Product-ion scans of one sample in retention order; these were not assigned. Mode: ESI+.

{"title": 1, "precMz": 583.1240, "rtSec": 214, "moz": [531.3321,530.4320,502.7436,470.3571,421.1512,381.2940,379.0941,372.1816,362.0901,361.0995,340.2722,332.0755,323.2467,279.1707,179.0820,162.0646,116.0733,70.0638], "abundance": [75,41,68,43,40,48,100,49,37,89,45,72,36,37,59,36,51,37]}

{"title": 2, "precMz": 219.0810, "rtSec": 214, "moz": [161.0814,160.0837,160.0741,159.1163,159.0885,143.0678,142.0723,142.0636,132.0819,132.0484,132.0416,130.0683,118.0632,117.0572,115.0610,115.0542,104.0497,91.0535], "abundance": [9,50,100,6,6,6,16,41,61,9,16,22,18,11,12,8,8,5]}

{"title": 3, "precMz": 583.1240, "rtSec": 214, "moz": [567.4316,525.2625,509.2217,506.6063,482.1357,435.3304,392.0628,379.1029,340.2594,321.1798,317.1732,289.9624,271.1049,269.0975,265.1955,234.1424,115.0990,84.0878], "abundance": [57,45,44,45,41,100,45,69,69,99,57,42,49,49,52,42,54,75]}

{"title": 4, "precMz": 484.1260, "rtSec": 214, "moz": [467.3317,466.3224,449.9309,449.3151,378.1409,377.1407,340.2544,337.2194,331.1329,296.0758,244.2067,241.1586,241.1455,228.1735,227.1839,227.1702,128.0748,114.0919], "abundance": [21,13,17,13,23,100,30,16,42,18,21,21,15,16,29,19,16,36]}

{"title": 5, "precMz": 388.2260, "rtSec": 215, "moz": [284.1609,235.0800,178.1185,177.1085,173.1296,133.0860,112.1149,105.0706,90.0621,89.0596,87.0463,86.0999,80.0536], "abundance": [3,3,4,10,5,66,5,3,4,100,5,3,6]}

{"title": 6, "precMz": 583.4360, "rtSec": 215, "moz": [578.9429,567.1346,566.4225,549.1513,460.2388,457.4098,454.3596,435.3406,422.2509,379.0128,340.2717,340.2626,302.2543,240.1377,227.1850,227.1743,212.0664,115.0949], "abundance": [49,26,33,27,33,39,39,53,30,38,100,33,39,27,25,36,38,26]}

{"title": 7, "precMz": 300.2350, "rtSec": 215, "moz": [283.2397,266.2325,265.2266,219.0768,218.1024,166.1346,166.1223,161.1012,159.1028,138.1277,121.1119,121.1028,117.1365,114.0927,100.1128,100.0788,97.1007,83.0865], "abundance": [5,5,28,8,6,5,35,4,6,19,6,5,7,5,100,4,6,5]}

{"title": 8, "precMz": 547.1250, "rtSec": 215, "moz": [511.1394,511.1206,494.1164,493.1208,481.1171,469.1122,457.1276,451.1071,451.0909,433.0949,427.0983,415.1123,409.1052,409.0869,403.0782,397.0953,380.0849,379.0825], "abundance": [25,50,29,55,71,26,27,67,29,49,48,27,35,56,47,93,30,100]}

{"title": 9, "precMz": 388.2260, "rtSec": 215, "moz": [346.1192,301.0682,208.1501,205.0945,177.1168,175.1021,173.1270,144.0761,141.1133,139.1131,134.1009,134.0900,133.0920,133.0846,112.1126,108.0428,90.0652,89.0601], "abundance": [4,5,6,4,14,5,4,3,6,5,8,4,33,73,5,5,5,100]}

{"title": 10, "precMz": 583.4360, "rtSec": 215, "moz": [566.2527,565.4403,520.1011,497.2176,489.5002,471.3767,462.2386,454.2687,453.3562,400.1947,342.1854,336.0083,320.1280,213.2047,211.0156,204.1037,177.0931,143.0717], "abundance": [47,47,56,80,40,58,49,44,46,47,43,42,63,86,44,100,47,44]}

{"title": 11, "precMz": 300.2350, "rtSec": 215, "moz": [265.2298,238.1915,218.0847,166.1215,159.0911,156.1416,149.1028,141.0977,138.1308,121.1016,117.1389,116.0720,113.1150,100.1145,100.1093,93.0742,83.0860,55.0590], "abundance": [16,12,10,21,16,15,11,14,34,10,14,19,10,100,40,10,26,9]}

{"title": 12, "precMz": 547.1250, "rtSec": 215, "moz": [529.1335,512.1324,511.1283,511.1062,493.1251,484.2231,482.1246,481.1065,457.1146,428.1131,427.1069,415.0815,409.1001,397.0957,391.0766,380.0879,379.0822,325.0713], "abundance": [30,26,81,30,46,27,26,41,28,43,100,29,63,60,37,28,81,56]}

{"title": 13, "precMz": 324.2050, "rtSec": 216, "moz": [307.2270,306.2253,280.2300,234.1357,222.1856,208.1508,206.1631,182.1597,181.1818,180.1762,159.0880,149.0983,128.0637,127.0633,127.0547,123.0880,123.0792,122.0978], "abundance": [13,100,9,8,10,30,7,7,11,30,10,10,11,39,58,14,22,8]}

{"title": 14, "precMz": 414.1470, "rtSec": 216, "moz": [397.1571,397.0958,396.2834,383.2783,326.0889,315.0655,260.9166,253.1286,252.1224,234.1165,206.1265,206.1173,194.1256,185.0534,184.0629,183.1531,153.0161,82.0371], "abundance": [6,4,5,5,5,44,6,7,100,6,7,7,5,8,4,4,22,5]}

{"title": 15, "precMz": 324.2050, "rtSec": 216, "moz": [307.2235,306.2248,306.1682,262.2242,225.1057,224.1478,222.1830,208.1507,206.1558,189.0268,185.0968,180.1751,172.0970,128.0644,127.0584,123.0879,123.0793,112.1102], "abundance": [8,98,9,11,6,10,11,26,7,7,7,25,7,7,100,6,16,6]}

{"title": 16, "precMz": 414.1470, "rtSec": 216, "moz": [397.2386,381.0890,315.0656,297.2195,278.1203,268.1317,253.1286,252.1257,252.1148,238.9470,228.0938,219.1388,210.1097,184.0822,183.0921,173.1112,153.0140,113.0275], "abundance": [29,29,92,38,63,31,58,59,100,34,35,34,41,35,42,34,49,41]}

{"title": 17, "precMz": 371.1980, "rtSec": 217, "moz": [371.1942,337.2163,245.1845,228.1625,227.1779,226.1419,210.1511,182.1592,182.1507,146.0598,133.0944,133.0859,132.1051,114.0909,111.0462,107.0548,90.0651,89.0589], "abundance": [10,10,20,85,12,25,100,18,16,17,18,37,8,97,8,8,13,64]}

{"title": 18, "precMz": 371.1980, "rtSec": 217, "moz": [371.1940,228.1612,227.1765,226.1435,210.1495,182.1567,147.0502,146.0622,133.0841,128.0717,126.0999,114.1010,114.0942,114.0861,111.0483,100.1148,89.0644,89.0594], "abundance": [13,20,10,30,100,10,17,16,14,8,6,8,32,7,8,9,12,37]}

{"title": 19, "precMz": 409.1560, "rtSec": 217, "moz": [392.1755,374.1727,366.1628,338.2148,310.1081,291.2580,284.1670,251.1466,248.0556,218.1211,213.1296,206.1211,197.0481,189.1037,187.0454,166.0539,158.1071,108.0834], "abundance": [62,71,44,52,44,59,45,39,100,51,57,41,57,42,41,43,40,36]}

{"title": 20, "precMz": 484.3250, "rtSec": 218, "moz": [467.3552,467.3286,448.1884,357.2855,354.2462,341.2635,340.2600,337.2229,323.2328,244.2037,228.1573,227.1776,226.1893,210.1485,209.1667,184.0787,128.0713,114.0931], "abundance": [10,30,9,42,8,22,100,15,9,21,9,48,8,15,10,12,9,43]}

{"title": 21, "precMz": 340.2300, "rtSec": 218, "moz": [323.2517,322.2499,228.1729,227.1866,227.1755,227.1646,226.1952,222.9699,210.1660,209.1648,204.0546,197.0447,114.0985,114.0909,113.1065,100.1096,96.0803,79.0521], "abundance": [7,37,6,8,26,7,8,5,5,100,7,5,19,32,25,6,15,4]}

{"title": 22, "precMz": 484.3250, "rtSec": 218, "moz": [467.3201,357.2926,341.2625,341.2513,340.2632,337.2131,323.2321,322.2463,305.1776,236.1499,228.1613,227.1943,227.1765,210.1570,210.1455,184.0812,114.1005,114.0925], "abundance": [39,19,30,19,100,13,15,11,11,9,12,10,42,11,9,11,14,35]}

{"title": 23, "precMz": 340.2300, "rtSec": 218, "moz": [325.1225,323.2552,322.2537,238.1825,228.1822,228.1660,227.1902,227.1761,226.1932,219.1260,210.1649,209.1662,183.1279,115.0999,114.0925,113.1137,113.1058,96.0810], "abundance": [10,7,51,7,7,10,6,26,20,9,17,100,6,10,42,20,11,32]}

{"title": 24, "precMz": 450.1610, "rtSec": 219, "moz": [439.9323,406.2262,392.1369,392.1151,391.1280,391.1112,359.0487,353.2270,347.0834,332.1243,301.1633,267.1213,245.1436,199.0576,162.9809,146.9883,105.1098,104.1076], "abundance": [4,10,4,18,31,100,7,7,4,4,5,5,5,4,4,6,6,63]}

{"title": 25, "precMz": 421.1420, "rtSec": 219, "moz": [421.1380,394.1558,364.1620,363.1636,363.1383,363.0571,339.1323,295.0956,279.1542,251.1375,238.0151,223.1461,223.0622,218.1022,197.0700,186.0559,145.0874,139.0642], "abundance": [8,7,17,100,11,8,7,7,9,17,9,9,8,16,7,8,9,10]}

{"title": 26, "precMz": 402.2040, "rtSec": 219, "moz": [339.1822,333.1261,300.0975,287.1509,287.1120,229.0703,203.0639,176.1027,175.0949,173.0535,168.0821,133.0897,108.0858,103.0408,89.0625,87.0522,87.0430,73.0334], "abundance": [9,9,9,13,27,8,9,10,13,18,18,28,12,100,15,17,15,11]}

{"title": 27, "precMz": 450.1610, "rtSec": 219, "moz": [432.2534,392.1252,392.1106,391.1133,306.1718,274.0629,267.1193,259.1297,216.0762,211.0964,176.9963,159.0356,146.9821,127.0749,120.0841,104.1066,85.0301,72.0888], "abundance": [6,7,13,100,14,6,23,6,9,6,7,10,16,8,8,29,6,6]}

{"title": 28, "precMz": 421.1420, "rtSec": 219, "moz": [404.1529,364.1719,363.1702,363.1493,337.1045,306.1705,305.1754,293.1613,284.1229,280.7504,267.1028,257.1414,255.0439,249.1230,231.1187,226.0840,203.1267,186.0296], "abundance": [24,25,100,26,32,28,23,35,22,28,23,22,22,32,38,36,38,50]}

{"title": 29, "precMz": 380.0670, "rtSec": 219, "moz": [362.2314,344.2277,267.1748,267.1637,250.1142,242.1431,221.1279,214.0921,187.0768,170.0237,169.0479,157.0487,141.0548,141.0461,127.0369,113.0237,107.0132,97.0264], "abundance": [20,23,32,39,23,25,20,24,27,27,100,85,31,21,22,46,26,21]}

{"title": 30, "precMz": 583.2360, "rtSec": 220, "moz": [566.4377,561.3038,498.1898,485.3370,483.2144,478.1985,453.3433,434.1668,393.2150,357.2835,355.2337,351.2038,323.2314,315.1500,295.9859,290.1117,249.1971,217.1512], "abundance": [67,43,41,40,37,38,100,33,37,34,43,38,32,43,50,75,37,30]}

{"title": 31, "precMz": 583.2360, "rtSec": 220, "moz": [566.4532,566.4210,565.4458,516.2594,512.1786,508.0705,471.3746,470.3854,470.3683,451.0905,365.2146,353.2534,340.2699,340.2555,232.0660,216.0731,213.2093,112.0936], "abundance": [92,100,81,48,44,49,58,75,90,44,77,54,62,45,55,44,56,65]}

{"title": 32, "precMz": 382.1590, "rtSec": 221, "moz": [366.2025,365.1811,364.1969,364.1726,347.1577,346.1666,289.6955,265.0723,244.1640,244.1544,226.1464,209.1361,208.1362,162.1075,144.0635,126.0571,121.0308,110.1047], "abundance": [8,9,8,16,14,50,9,19,14,37,9,11,100,8,9,48,58,8]}

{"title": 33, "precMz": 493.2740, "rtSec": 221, "moz": [476.3048,476.2342,463.6727,440.7170,434.2037,430.1622,429.2638,405.2771,379.2693,370.1654,367.9629,318.1651,317.1687,317.1579,253.1595,220.9230,213.0090,164.1002], "abundance": [7,9,8,7,8,15,7,7,31,11,7,25,30,100,8,8,9,8]}

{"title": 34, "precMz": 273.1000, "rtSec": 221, "moz": [256.1703,228.0182,214.0763,201.1042,198.1035,192.1059,182.1042,174.0976,174.0877,174.0542,171.0740,157.0655,148.0459,128.0546,121.1037,111.0805,107.0848,86.0745], "abundance": [49,48,38,40,46,71,100,46,40,48,42,63,46,55,38,52,38,40]}

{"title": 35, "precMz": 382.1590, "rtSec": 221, "moz": [364.1708,325.0547,283.0625,268.1772,265.0783,255.2233,244.1517,226.1534,208.1384,208.1288,203.0367,152.1454,126.0542,121.0360,121.0296,121.0229,110.1004,108.0453], "abundance": [22,13,16,12,12,15,40,18,85,50,14,12,100,23,47,19,17,20]}

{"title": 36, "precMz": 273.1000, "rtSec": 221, "moz": [246.1540,246.0502,238.1960,230.1564,228.0386,192.1065,170.1005,160.0806,157.0511,152.0699,151.0842,139.1207,138.0211,123.1046,115.0187,107.0624,87.0432,71.0691], "abundance": [64,74,55,45,52,100,52,43,43,43,41,43,78,62,54,41,41,54]}

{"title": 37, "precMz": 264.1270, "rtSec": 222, "moz": [247.1908,199.0281,165.0518,164.0769,164.0698,153.0683,150.1395,149.0641,137.0584,133.0481,133.0298,132.0450,126.0923,104.0479,91.0584,91.0532,84.0925], "abundance": [3,3,8,16,10,3,3,4,5,5,12,100,4,8,6,3,4]}

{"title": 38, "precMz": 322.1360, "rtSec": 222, "moz": [247.1007,230.0971,229.0880,212.0829,211.0846,211.0744,193.0713,193.0635,167.0854,149.0269,145.0165,129.0737], "abundance": [5,4,100,3,20,27,9,6,10,5,4,3]}

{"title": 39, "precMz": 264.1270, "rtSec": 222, "moz": [219.1534,199.0319,181.0659,165.0623,164.0729,164.0647,161.1173,150.1027,137.0694,137.0592,133.0498,133.0411,133.0277,132.0450,104.0501,91.0535,81.0770], "abundance": [3,5,4,4,12,3,3,4,4,7,7,4,10,100,7,5,4]}

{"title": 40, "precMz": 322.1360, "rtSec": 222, "moz": [277.1129,263.1803,230.0920,229.0962,229.0865,212.0763,211.0750,194.0750,193.0688,193.0593,190.9539,175.0378,167.0844,163.0416,157.1036,152.0729,123.0800,87.0523], "abundance": [4,3,8,26,100,7,69,3,11,4,4,5,26,7,4,4,3,6]}

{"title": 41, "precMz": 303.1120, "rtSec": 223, "moz": [286.1814,246.1375,245.1463,245.1246,222.1169,222.1085,222.0772,221.1010,210.0922,204.0999,185.0602,170.0229,144.1259,129.0765,126.0943,121.0929,114.0987,86.0990], "abundance": [31,77,100,59,37,40,29,29,33,45,54,76,44,37,27,27,28,50]}

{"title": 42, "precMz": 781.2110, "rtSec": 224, "moz": [781.2026,606.2137,606.1859,605.1848,443.1252], "abundance": [21,6,24,100,3]}

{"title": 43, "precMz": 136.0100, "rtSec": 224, "moz": [120.0791,108.0752,108.0464,107.0458,94.0684,93.0401,91.0542,90.0402,80.0506,79.0546,77.0433,65.0367,63.0247], "abundance": [6,8,12,3,6,4,8,4,100,7,4,3,3]}

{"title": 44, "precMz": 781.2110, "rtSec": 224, "moz": [781.2176,606.1895,605.1850], "abundance": [53,26,100]}

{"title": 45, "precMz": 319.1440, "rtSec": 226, "moz": [301.0818,288.1544,271.2263,263.1939,238.1490,238.1123,237.0402,228.1784,222.0983,220.1059,220.0913,149.0180,137.1043,115.0929,115.0606,110.1085,110.0964,105.0694], "abundance": [21,33,21,20,29,60,27,44,22,100,21,39,22,24,32,21,37,20]}

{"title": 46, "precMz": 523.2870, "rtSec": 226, "moz": [506.2477,465.2553,464.2609,464.2369,462.1381,340.2558,295.1500,295.1287,281.1456,263.1042,229.1097,201.1245,184.0832,184.0744,148.0621,120.0818,104.1111,103.0605], "abundance": [38,22,34,100,26,42,44,91,33,32,35,90,23,22,24,92,55,28]}

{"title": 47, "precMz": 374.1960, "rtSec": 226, "moz": [356.1974,248.1750,243.1251,227.0419,216.1445,215.1416,212.1105,199.0808,197.1305,151.1138,141.0661,132.1018,113.0676,102.0588,100.1135,97.0698,86.0993,84.0465], "abundance": [11,10,9,31,18,100,10,9,89,19,13,22,11,9,11,14,85,13]}

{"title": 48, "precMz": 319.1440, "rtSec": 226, "moz": [302.1776,275.1114,271.1509,245.1745,238.1445,238.1076,220.0979,209.0104,204.1034,183.0505,176.1087,168.1239,158.9975,131.0562,130.0665,110.0967,101.0607,98.0729], "abundance": [35,43,38,37,100,69,56,35,31,35,37,35,40,30,29,29,29,56]}

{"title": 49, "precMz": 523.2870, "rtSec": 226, "moz": [496.7549,464.2550,464.2368,462.2880,431.1734,407.1014,394.1565,340.2491,295.1422,295.1263,281.1783,267.1071,262.1461,254.1275,201.1283,148.0665,120.0821,104.1067], "abundance": [38,100,97,26,32,31,25,53,66,70,32,28,38,28,31,39,49,26]}

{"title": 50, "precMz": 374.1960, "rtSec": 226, "moz": [276.1678,251.1154,249.0747,243.1394,243.1300,229.1236,227.0363,215.1473,215.1353,197.1306,195.1505,170.1185,139.0722,132.1060,129.0726,102.0594,86.1033,86.0977], "abundance": [10,12,14,11,20,10,30,31,51,100,12,12,11,40,21,10,23,43]}

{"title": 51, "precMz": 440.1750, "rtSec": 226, "moz": [440.1697,381.1892,380.1963,380.1776,378.2054,352.2707,345.2039,298.1327,296.1610,251.0255,240.1138,204.1100,175.0704,162.1041,162.0816,127.0787,127.0442,121.0359], "abundance": [33,20,87,100,66,20,23,19,49,21,41,23,20,45,21,23,19,19]}

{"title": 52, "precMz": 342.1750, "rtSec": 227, "moz": [301.0685,293.0927,256.0638,255.1722,251.1056,199.1461,181.1424,173.1007,168.1033,161.0983,142.1263,142.1196,140.1181,116.0671,112.1155,99.0518,95.0841,86.0964], "abundance": [12,14,15,34,14,100,17,15,14,16,19,26,12,36,33,18,16,22]}

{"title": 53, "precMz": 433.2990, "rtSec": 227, "moz": [416.3237,416.2896,415.3199,398.3159,398.2838,397.3139,397.3018,380.3088,380.2792,380.2668,379.2946,363.2753,263.2113,245.1861,228.1561,227.1767,89.0647,72.0847], "abundance": [82,24,96,57,24,41,57,25,67,21,100,29,34,65,42,40,35,20]}

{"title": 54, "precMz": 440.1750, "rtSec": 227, "moz": [397.2357,380.1849,380.1664,378.2026,351.2719,338.1741,321.0822,311.0888,298.2315,286.1450,280.1072,252.0455,251.0704,224.0755,185.1082,184.0713,114.0938,112.1131], "abundance": [31,41,21,100,34,65,24,47,24,50,23,21,22,36,21,35,34,34]}

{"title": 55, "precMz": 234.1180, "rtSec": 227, "moz": [199.1142,161.1037,153.0619,152.0704,146.0598,144.1004,135.0506,135.0421,119.0532,107.0560,107.0499,107.0433,106.0653,105.0752,100.1127,83.0845,79.0539,77.0387], "abundance": [5,7,6,6,5,5,92,100,5,26,43,19,10,6,7,14,32,10]}

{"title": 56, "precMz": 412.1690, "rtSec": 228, "moz": [395.2954,394.1840,377.2927,377.1695,376.1787,244.1531,243.1818,241.1914,226.1479,212.1166,209.1407,208.1331,151.0486,151.0389,126.0547,110.0961,108.0816,86.1023], "abundance": [9,18,14,13,35,10,13,12,10,10,15,100,22,61,40,12,13,10]}

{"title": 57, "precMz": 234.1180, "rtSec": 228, "moz": [189.0585,173.1268,153.0669,136.1203,136.0515,135.0460,132.0830,115.0571,108.0542,107.0497,106.0628,105.0774,79.0627,79.0534,55.0545], "abundance": [3,4,4,4,9,100,8,6,3,55,9,4,4,19,4]}

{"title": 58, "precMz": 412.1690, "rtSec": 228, "moz": [412.1638,395.1981,377.3006,377.2787,377.1875,376.1738,360.2576,359.2734,244.1528,208.1354,208.1234,151.0441,151.0351,141.1273,126.0536,110.1035,110.0938,100.1164], "abundance": [11,14,18,14,16,37,10,10,12,100,17,62,51,12,60,11,10,10]}

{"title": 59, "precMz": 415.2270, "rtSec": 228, "moz": [379.3049,370.1547,361.2920,323.2277,313.1136,306.1236,275.1544,273.2343,250.1519,228.1538,183.0702,177.1093,168.0672,133.0840,131.0760,114.0948,99.0547,89.0605], "abundance": [10,7,9,7,7,12,6,23,7,13,7,11,9,23,8,7,10,100]}

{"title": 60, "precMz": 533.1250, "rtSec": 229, "moz": [330.0921,330.0798,329.0868,311.0738,291.1568,269.0741,245.0654,227.0602,227.0520], "abundance": [10,4,100,5,3,6,16,7,16]}

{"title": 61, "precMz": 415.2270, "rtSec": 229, "moz": [398.1790,397.3219,397.2410,379.2975,315.8499,253.1366,250.1152,249.1320,233.0884,187.1532,148.0647,140.0695,134.0895,133.0936,133.0878,99.0463,97.0723,89.0597], "abundance": [9,12,8,8,13,17,8,10,8,8,12,7,8,23,77,13,12,100]}

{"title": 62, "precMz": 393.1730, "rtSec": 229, "moz": [375.2515,359.2521,347.2076,337.1699,317.2324,277.0647,265.1628,263.1697,229.1276,208.1280,166.0904,151.0391,144.0534,126.0580,120.0827,110.0735,100.1119,86.1042], "abundance": [50,61,67,59,47,68,47,50,41,48,46,100,62,79,95,78,51,72]}

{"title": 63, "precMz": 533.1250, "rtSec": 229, "moz": [330.0999,329.1067,329.0852,270.0750,245.0582,227.0632,227.0514], "abundance": [5,4,100,4,9,9,24]}

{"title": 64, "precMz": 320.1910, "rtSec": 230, "moz": [291.1328,275.1723,268.1664,239.1530,238.1591,238.1413,198.1444,192.1761,192.1437,191.0713,147.1141,137.0597,114.0930,110.0969,110.0917,101.0675,83.0901,81.0719], "abundance": [21,17,17,21,15,86,38,48,17,15,20,20,15,100,34,17,17,18]}

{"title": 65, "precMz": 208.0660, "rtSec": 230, "moz": [191.0696,176.0528,176.0471,163.0747,152.0598,149.0567,148.0513,147.0493,139.0781,133.0644,133.0374,133.0278,132.0593,119.0485,118.0416,105.0748,103.0543,84.9606], "abundance": [15,12,4,48,7,5,35,5,5,6,8,11,19,26,6,5,9,100]}

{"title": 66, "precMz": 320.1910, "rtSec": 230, "moz": [284.0652,275.1889,264.1324,238.1428,220.1024,209.0679,192.1810,192.1720,191.0952,186.0648,180.1011,172.1360,141.0739,135.0532,112.1131,110.0952,102.0585,101.0598], "abundance": [31,16,25,74,19,17,16,40,23,21,17,19,44,14,21,100,15,21]}

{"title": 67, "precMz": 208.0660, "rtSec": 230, "moz": [191.0725,163.0764,153.0736,150.0274,149.0591,148.0534,147.0415,133.0269,132.0568,120.9538,120.0558,119.0528,118.0420,105.0707,105.0362,103.0562,91.0536,84.9611], "abundance": [25,64,6,7,6,56,8,20,29,6,10,20,7,7,8,12,9,100]}

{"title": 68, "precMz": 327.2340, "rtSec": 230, "moz": [268.1623,246.1161,245.1984,245.1850,229.1692,228.1818,227.1768,214.1234,210.1488,184.1408,184.1298,166.1225,138.1250,134.0991,131.0917,127.0802,119.0775,107.0857], "abundance": [16,13,20,31,13,15,100,14,22,24,56,52,13,15,14,14,30,13]}

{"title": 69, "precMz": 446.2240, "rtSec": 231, "moz": [429.2383,343.1055,331.1379,326.2174,275.1979,234.1072,225.1161,215.0587,179.0322,155.0484,133.0897,131.0751,131.0682,127.0742,103.0765,103.0398,89.0601,87.0447], "abundance": [21,45,18,17,21,17,20,24,35,18,31,43,45,18,18,100,57,36]}

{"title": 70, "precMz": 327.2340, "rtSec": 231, "moz": [300.1968,299.1041,284.1822,246.1214,245.1968,245.1817,227.1834,227.1738,214.1220,212.1735,191.0984,184.1353,134.0977,134.0908,119.0923,112.1141,112.1087,86.0394], "abundance": [92,24,66,41,25,24,100,27,25,27,27,42,82,30,24,24,22,33]}

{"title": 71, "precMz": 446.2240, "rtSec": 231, "moz": [273.1043,263.1413,224.1371,215.0615,207.1255,188.1058,179.0319,177.1202,175.1027,163.1019,147.0623,133.0983,133.0867,131.0730,103.0408,89.0616,87.0543,87.0417], "abundance": [16,15,19,15,16,11,33,12,20,22,29,14,69,27,100,44,18,15]}

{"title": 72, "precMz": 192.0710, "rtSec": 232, "moz": [178.0228,174.0931,151.1025,151.0940,150.0913,149.0838,135.0660,134.0613,117.0556,108.0813,107.0730,106.0668,79.0551], "abundance": [6,9,4,7,100,50,3,52,4,46,33,11,4]}

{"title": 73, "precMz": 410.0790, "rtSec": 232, "moz": [393.2724,393.1786,392.1722,380.0894,379.0871,375.2656,374.1684,269.1542,244.1559,226.1465,208.1325,175.0797,169.0480,149.0226,141.0534,128.0459,126.0610,126.0551], "abundance": [27,27,100,25,57,40,45,34,34,30,41,23,87,26,34,27,23,60]}

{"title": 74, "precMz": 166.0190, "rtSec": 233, "moz": [152.0672,152.0613,151.0318,124.0935,123.0430,120.0902,110.0620,107.0412,107.0337,106.0340,95.0504,95.0429,95.0379,95.0319,84.9678,84.9608,82.0658,52.0295], "abundance": [12,14,17,9,22,31,62,39,28,13,31,24,20,16,20,100,12,9]}

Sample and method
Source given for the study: cover crops
Preparation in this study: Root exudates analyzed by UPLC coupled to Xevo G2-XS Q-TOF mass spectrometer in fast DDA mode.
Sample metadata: material: root exudate
Data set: CoverCrop RootExudates LCMS/MS DDA
